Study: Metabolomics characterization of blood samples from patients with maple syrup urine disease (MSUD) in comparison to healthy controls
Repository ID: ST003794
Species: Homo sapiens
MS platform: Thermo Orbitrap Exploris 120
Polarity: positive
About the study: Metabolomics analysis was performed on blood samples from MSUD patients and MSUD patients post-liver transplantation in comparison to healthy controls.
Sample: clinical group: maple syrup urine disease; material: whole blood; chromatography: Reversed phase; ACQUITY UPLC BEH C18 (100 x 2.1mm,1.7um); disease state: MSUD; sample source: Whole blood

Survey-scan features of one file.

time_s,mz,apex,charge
31,172.851,6.5e5,-
31,366.892,5.2e5,-
31,368.889,4.8e5,-
31,380.672,4.7e5,-
31,528.538,4.6e5,-
31,297.905,4.6e5,-
31,456.603,4.5e5,-
31,321.884,4.0e5,-
31,225.970,3.8e5,-
31,530.535,3.7e5,-
31,276.985,3.7e5,-
31,132.066,3.4e5,-
31,172.001,3.3e5,-
31,158.021,3.2e5,-
31,395.817,3.0e5,-
31,306.938,2.8e5,-
31,350.918,2.8e5,-
31,406.966,2.7e5,-
31,303.913,2.6e5,-
31,272.977,2.5e5,-
31,205.068,2.3e5,-
31,377.845,2.3e5,-
31,299.902,2.2e5,-
31,168.444,2.0e5,-
31,155.043,2.0e5,-
31,308.784,1.9e5,-
31,168.006,1.8e5,-
31,379.843,1.6e5,-
31,189.993,1.4e5,-
31,207.998,1.4e6,-
31,369.010,7.1e5,-
31,252.015,3.5e5,-
31,245.180,3.4e5,-
31,235.022,3.4e5,-
31,158.922,3.4e5,-
31,176.894,3.2e5,-
31,152.032,2.4e5,-
31,359.905,2.2e5,-
31,204.009,1.8e5,-
31,397.861,1.8e5,-
31,383.116,9.7e5,1
31,170.042,8.0e5,-
31,268.982,6.2e5,-
31,298.993,6.0e5,-
31,208.961,5.1e5,-
31,76.039,4.4e5,-
31,353.036,4.3e5,-
31,263.074,3.2e5,-
31,338.985,2.7e5,-
31,343.931,2.3e5,-
31,337.866,1.9e5,-
31,346.065,1.7e5,-
31,121.065,1.5e5,-
32,184.073,1.3e6,-
32,133.061,1.3e6,-
32,106.050,1.3e6,-
32,260.053,4.9e5,-
32,256.103,3.5e5,-
32,378.959,3.4e5,-
32,74.060,3.1e5,-
32,191.066,2.9e5,-
32,241.103,2.4e5,-
32,253.008,1.8e5,-
32,142.026,1.6e5,-
32,319.161,1.6e5,-
32,283.019,1.4e5,-
32,325.113,1.5e6,-
32,76.076,1.2e6,-
32,145.050,1.2e6,1
32,121.072,1.2e6,-
32,149.064,1.2e6,1
32,102.055,1.1e6,-
32,85.028,8.8e5,-
32,258.110,8.4e5,1
32,308.109,5.1e5,-
32,223.092,4.2e5,-
32,270.118,3.8e5,-
32,333.058,3.1e5,-
32,88.039,2.9e5,-
32,290.098,2.8e5,-
32,309.129,2.8e5,-
32,183.086,2.7e5,-
32,234.108,2.6e5,-
32,349.208,2.4e5,-
32,152.038,2.4e5,-
32,117.066,2.3e5,-
32,336.140,1.7e5,-
32,144.066,1.4e5,-
32,262.140,1.2e5,-
32,166.053,8.3e5,-
32,252.108,6.3e5,-
32,84.044,6.0e5,-
32,333.052,6.0e5,-
32,116.034,2.8e5,-
32,408.090,1.9e5,-
32,223.081,1.7e5,-
32,115.087,1.4e5,-
32,127.039,1.2e6,1
32,180.087,8.5e5,1
32,97.029,8.2e5,-
